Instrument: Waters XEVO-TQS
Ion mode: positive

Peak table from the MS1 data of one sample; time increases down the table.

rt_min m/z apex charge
4.20 356.905 1.2e7 -
4.20 345.254 1.0e7 -
4.22 262.608 2.3e7 -
4.22 344.998 2.1e7 -
4.22 145.067 1.6e7 -
4.22 570.259 1.2e7 -
4.23 144.811 1.5e7 -
4.23 356.713 1.1e7 -
4.23 570.515 1.1e7 -
4.23 363.179 1.0e7 -
4.23 267.410 9.6e6 -
4.25 356.777 1.1e7 -
4.25 542.542 1.1e7 -
4.25 180.471 1.0e7 -
4.27 609.625 1.2e7 -
4.29 401.971 1.0e7 -
4.29 326.433 9.9e6 -
4.30 570.387 1.1e7 -
4.30 402.419 1.1e7 -
4.30 460.543 1.1e7 -
4.34 799.663 1.2e7 -
4.34 833.586 1.2e7 -
4.34 760.747 1.1e7 -
4.36 800.047 1.2e7 -
4.37 402.163 1.2e7 -
4.37 833.906 1.2e7 -
4.37 570.451 1.2e7 -
4.37 570.323 1.2e7 -
4.37 610.137 1.1e7 -
4.37 760.939 1.1e7 -
4.37 326.241 1.1e7 -
4.37 570.579 1.0e7 -
4.39 833.394 1.2e7 -
4.39 401.907 1.0e7 -
4.41 833.138 1.2e7 -
4.41 760.555 1.1e7 -
4.41 760.683 1.1e7 -
4.41 610.201 1.1e7 -
4.41 833.842 1.0e7 -
4.41 761.131 1.0e7 -
4.43 542.414 1.4e7 -
4.43 799.983 1.1e7 -
4.43 387.760 1.1e7 -
4.43 761.003 1.1e7 -
4.43 800.175 1.1e7 -
4.43 760.875 1.1e7 -
4.43 834.162 9.5e6 -
4.44 833.778 1.1e7 -
4.44 833.522 1.1e7 -
4.44 542.030 1.1e7 -
4.44 798.383 1.0e7 -
4.44 800.943 9.6e6 -
4.44 800.815 9.0e6 -
4.46 833.202 1.4e7 -
4.46 833.714 1.4e7 -
4.46 833.266 1.4e7 -
4.46 402.227 1.3e7 -
4.46 833.970 1.2e7 -
4.46 570.131 1.2e7 -
4.46 833.650 1.1e7 -
4.46 833.330 1.1e7 -
4.46 834.098 1.1e7 -
4.46 834.226 1.0e7 -
4.46 487.877 1.0e7 -
4.46 542.542 9.3e6 -
4.48 760.811 1.1e7 -
4.48 831.474 1.1e7 -
4.48 402.483 1.1e7 -
4.50 542.350 1.3e7 -
4.53 263.184 1.3e7 -
4.53 610.329 1.1e7 -
4.55 263.056 1.5e7 -
4.55 128.869 1.5e7 -
4.55 262.608 1.4e7 -
4.55 129.125 1.4e7 -
4.55 128.741 1.4e7 -
4.55 262.672 1.3e7 -
4.55 262.544 1.2e7 -
4.57 262.992 1.6e7 -
4.57 262.800 1.6e7 -
4.57 128.933 1.4e7 -
4.57 129.189 1.2e7 -
4.59 542.222 1.3e7 -
4.59 349.095 1.2e7 -
4.59 570.195 1.0e7 -
4.60 129.061 1.5e7 -
4.60 833.458 1.2e7 -
4.60 609.561 1.1e7 -
4.62 128.997 1.3e7 -
4.62 800.431 1.1e7 -
4.64 128.805 1.4e7 -
4.64 542.542 1.2e7 -
4.64 179.382 1.1e7 -
4.66 263.120 1.8e7 -
4.66 128.677 1.5e7 -
4.66 144.619 1.2e7 -
4.66 609.689 1.2e7 -
4.67 800.111 1.3e7 -
4.67 402.291 1.2e7 -
4.67 128.613 1.1e7 -
4.69 349.159 1.2e7 -
4.69 760.619 1.1e7 -
4.71 348.903 1.0e7 -
4.73 833.202 1.2e7 -
4.73 686.371 9.8e6 -
4.76 757.355 1.1e7 -
4.78 833.330 1.0e7 -
4.78 349.287 9.6e6 -
4.80 542.478 1.3e7 -
4.80 542.094 1.2e7 -
4.80 252.877 1.1e7 -
4.80 609.625 1.1e7 -
4.82 250.765 1.1e7 -
4.82 570.387 9.8e6 -
4.83 401.971 1.1e7 -
4.83 349.031 1.1e7 -
4.83 356.521 1.1e7 -
4.85 578.132 9.9e6 -
4.85 348.839 9.5e6 -
4.87 542.286 1.4e7 -
4.87 760.747 1.2e7 -
4.87 402.419 1.1e7 -
4.89 686.435 9.9e6 -
4.92 570.131 9.8e6 -
4.94 144.683 1.3e7 -
4.94 161.841 1.1e7 -
4.94 161.777 1.1e7 -
4.96 570.451 1.3e7 -
4.96 161.905 1.2e7 -
4.96 798.383 1.1e7 -
4.97 831.474 1.1e7 -
4.97 542.542 1.1e7 -
4.99 252.941 1.2e7 -
5.01 833.266 1.3e7 -
5.01 833.458 1.3e7 -
5.01 362.794 1.2e7 -
5.01 145.195 1.2e7 -
5.01 305.692 1.1e7 -
5.03 144.747 1.3e7 -
5.04 460.223 1.1e7 -
5.06 833.138 1.2e7 -
5.06 460.287 1.1e7 -
5.06 334.756 1.1e7 -
5.06 252.749 1.0e7 -
5.08 542.350 1.2e7 -
5.08 610.201 1.1e7 -
5.08 542.030 1.1e7 -
5.10 833.330 1.2e7 -
5.12 800.879 1.3e7 -
5.13 760.939 1.1e7 -
5.15 761.003 1.0e7 -
5.15 800.175 1.0e7 -
5.17 402.355 1.2e7 -
5.17 490.181 1.1e7 -
5.19 162.161 1.2e7 -
5.19 162.033 1.2e7 -
5.19 833.202 1.2e7 -
5.20 833.522 1.1e7 -
5.22 578.324 1.0e7 -
5.26 250.573 1.2e7 -
5.26 800.303 1.0e7 -
5.27 334.756 1.1e7 -
5.27 610.265 1.1e7 -
5.27 533.965 1.1e7 -
5.27 686.435 1.0e7 -
5.29 610.201 1.3e7 -
5.29 356.457 1.1e7 -
5.31 356.521 1.4e7 -
5.31 357.033 1.3e7 -
5.34 460.031 1.2e7 -
5.34 831.474 1.1e7 -
5.36 798.383 1.2e7 -
5.36 388.656 1.1e7 -
5.38 542.414 1.5e7 -
5.38 516.426 1.3e7 -
5.40 542.094 1.2e7 -
5.42 359.146 1.2e7 -
5.42 162.097 1.1e7 -
5.42 800.431 1.1e7 -
5.43 402.419 1.2e7 -
5.47 799.535 1.4e7 -
5.47 402.291 1.4e7 -
5.49 757.355 1.2e7 -
5.49 800.111 1.2e7 -
5.49 145.067 1.1e7 -
5.49 833.586 1.0e7 -
5.50 799.407 1.8e7 -
5.50 686.371 1.3e7 -
5.50 800.879 1.2e7 -
5.50 253.133 1.1e7 -
5.52 578.324 1.2e7 -
5.52 800.175 1.2e7 -
5.54 798.895 1.8e7 -
5.54 799.919 1.4e7 -
5.54 686.435 1.2e7 -
5.54 800.367 1.0e7 -
5.56 799.983 1.4e7 -
5.56 609.689 1.3e7 -
5.56 578.260 1.2e7 -
5.57 609.881 1.5e7 -
5.59 800.047 1.2e7 -
5.61 799.791 1.4e7 -
5.61 181.367 1.3e7 -
5.61 798.319 1.3e7 -
5.61 489.989 1.2e7 -
5.61 268.498 1.1e7 -
5.63 799.471 1.5e7 -
5.63 161.841 1.4e7 -
5.63 799.855 1.3e7 -
5.64 799.343 1.5e7 -
5.64 622.362 1.1e7 -
5.66 609.625 1.2e7 -
5.66 622.170 1.2e7 -
5.66 357.097 1.2e7 -
5.68 516.042 1.3e7 -
5.68 534.413 1.2e7 -
5.68 622.106 1.2e7 -
5.68 388.656 1.1e7 -
5.70 534.349 1.3e7 -
5.71 761.003 1.3e7 -
5.73 542.286 1.4e7 -
5.73 578.388 1.2e7 -
5.75 358.313 1.6e7 -
5.75 356.713 1.5e7 -
5.75 833.138 1.4e7 -
5.75 490.309 1.2e7 -
5.77 252.557 1.3e7 -
5.77 833.202 1.3e7 -
5.79 833.394 1.4e7 -
5.79 533.965 1.3e7 -
5.79 268.498 1.2e7 -
5.79 490.245 1.1e7 -
5.79 401.971 1.1e7 -
5.80 145.003 1.4e7 -
5.80 799.919 1.3e7 -
5.80 683.362 1.2e7 -
5.82 798.959 1.8e7 -
5.82 144.939 1.4e7 -
5.82 610.137 1.3e7 -
5.82 622.042 1.2e7 -
5.84 833.074 1.3e7 -
5.84 533.901 1.2e7 -
5.84 798.319 1.1e7 -
5.86 622.298 1.2e7 -
5.86 761.259 1.1e7 -
5.87 402.035 1.3e7 -
5.87 253.133 1.2e7 -
5.87 833.458 1.2e7 -
5.89 833.330 1.4e7 -
5.89 833.778 1.4e7 -
5.89 240.522 1.4e7 -
5.89 542.478 1.1e7 -
5.91 145.131 1.2e7 -
5.91 516.490 1.1e7 -
5.91 800.303 1.1e7 -
5.93 356.521 1.3e7 -
5.94 799.151 1.7e7 -
5.94 799.279 1.5e7 -
5.94 833.970 1.3e7 -
5.94 833.586 1.2e7 -
5.94 834.098 1.2e7 -
5.94 833.842 1.2e7 -
5.96 359.018 1.7e7 -
5.96 515.978 1.4e7 -
5.96 610.201 1.3e7 -
5.96 356.457 1.1e7 -
5.98 833.010 1.6e7 -
5.98 831.538 1.5e7 -
5.98 533.965 1.3e7 -
5.98 833.650 1.2e7 -
5.98 833.394 1.2e7 -
5.98 145.067 1.1e7 -
5.98 710.118 1.1e7 -
5.98 609.689 1.1e7 -
6.00 799.087 1.8e7 -
6.00 356.649 1.5e7 -
6.00 459.839 1.3e7 -
6.00 179.382 1.3e7 -
6.00 578.324 1.3e7 -
6.01 798.831 1.8e7 -
6.01 799.599 1.3e7 -
6.01 490.117 1.3e7 -
6.03 402.227 1.4e7 -
6.03 621.978 1.3e7 -
6.05 799.727 1.3e7 -
6.05 162.225 1.2e7 -
6.07 487.813 1.3e7 -
6.07 686.435 1.3e7 -
6.07 542.414 1.2e7 -
6.09 358.633 1.8e7 -
6.09 402.099 1.4e7 -
6.09 459.903 1.2e7 -
6.10 358.761 1.8e7 -
6.10 341.605 1.2e7 -
6.10 357.097 1.1e7 -
6.12 799.023 1.7e7 -
6.12 542.158 1.3e7 -
6.12 750.954 1.2e7 -
6.12 621.850 1.2e7 -
6.12 542.222 1.2e7 -
6.14 358.441 1.9e7 -
6.14 799.663 1.4e7 -
6.14 542.350 1.3e7 -
6.14 622.298 1.3e7 -
6.14 250.445 1.2e7 -
6.14 359.146 1.2e7 -
6.16 358.505 1.9e7 -
6.16 533.837 1.3e7 -
6.17 760.683 1.6e7 -
6.17 161.713 1.4e7 -
6.19 750.890 1.4e7 -
6.19 542.286 1.3e7 -
6.19 751.018 1.2e7 -
6.21 356.905 1.6e7 -
6.23 358.890 1.9e7 -
6.23 798.767 1.8e7 -
6.23 356.841 1.5e7 -
6.23 833.138 1.3e7 -
6.24 356.777 1.5e7 -
6.24 799.919 1.3e7 -
6.24 490.373 1.2e7 -
6.24 799.855 1.2e7 -
6.26 760.491 1.8e7 -
6.26 760.555 1.7e7 -
6.26 534.413 1.5e7 -
6.26 534.285 1.4e7 -
6.26 750.826 1.3e7 -
6.26 402.419 1.2e7 -
6.26 686.499 1.1e7 -
6.28 799.791 1.3e7 -
6.28 761.259 1.3e7 -
6.30 798.575 1.8e7 -
6.30 609.817 1.4e7 -
6.30 145.003 1.3e7 -
6.31 609.881 1.4e7 -
6.31 268.498 1.2e7 -
6.33 798.511 1.8e7 -
6.33 798.447 1.5e7 -
6.35 357.033 1.5e7 -
6.37 622.106 1.3e7 -
6.39 358.697 1.9e7 -
6.39 358.569 1.8e7 -
6.39 622.170 1.4e7 -
6.39 609.689 1.3e7 -
6.39 516.042 1.2e7 -
6.39 305.692 1.2e7 -
6.39 710.118 1.1e7 -
6.40 686.307 1.5e7 -
6.40 610.201 1.2e7 -
6.42 833.394 1.2e7 -
6.42 145.067 1.2e7 -
6.44 358.953 1.8e7 -
6.44 798.703 1.8e7 -
6.44 489.861 1.4e7 -
6.44 401.971 1.3e7 -
6.44 144.875 1.2e7 -
6.46 402.163 1.5e7 -
6.46 356.969 1.4e7 -
6.46 459.839 1.4e7 -
6.46 666.336 1.2e7 -
6.47 610.009 1.4e7 -
6.47 833.010 1.3e7 -
6.47 144.939 1.3e7 -
6.47 833.138 1.3e7 -
6.47 683.362 1.2e7 -
6.47 798.319 1.1e7 -
6.49 760.747 1.6e7 -
6.51 710.182 1.2e7 -
6.51 833.202 1.2e7 -
6.53 685.859 2.1e7 -
6.53 358.825 1.8e7 -
6.53 162.225 1.4e7 -
6.53 489.925 1.4e7 -
6.54 685.347 2.1e7 -
6.54 757.355 1.7e7 -
6.54 760.875 1.6e7 -
6.56 356.585 1.4e7 -
6.56 622.298 1.4e7 -
6.58 760.811 1.5e7 -
6.58 750.954 1.5e7 -
6.58 761.003 1.5e7 -
6.58 751.082 1.4e7 -
6.58 750.890 1.3e7 -
6.58 357.033 1.2e7 -
6.58 356.457 1.2e7 -
6.60 761.067 1.5e7 -
6.60 833.330 1.1e7 -
6.61 760.427 2.0e7 -
6.63 799.279 1.4e7 -
6.63 751.146 1.4e7 -
6.63 710.118 1.3e7 -
6.63 359.146 1.2e7 -
6.65 760.939 1.8e7 -
6.65 402.291 1.6e7 -
6.67 799.215 1.7e7 -
6.67 761.131 1.3e7 -
6.67 686.435 1.3e7 -
6.67 401.907 1.2e7 -
6.68 490.373 1.4e7 -
6.68 401.971 1.4e7 -
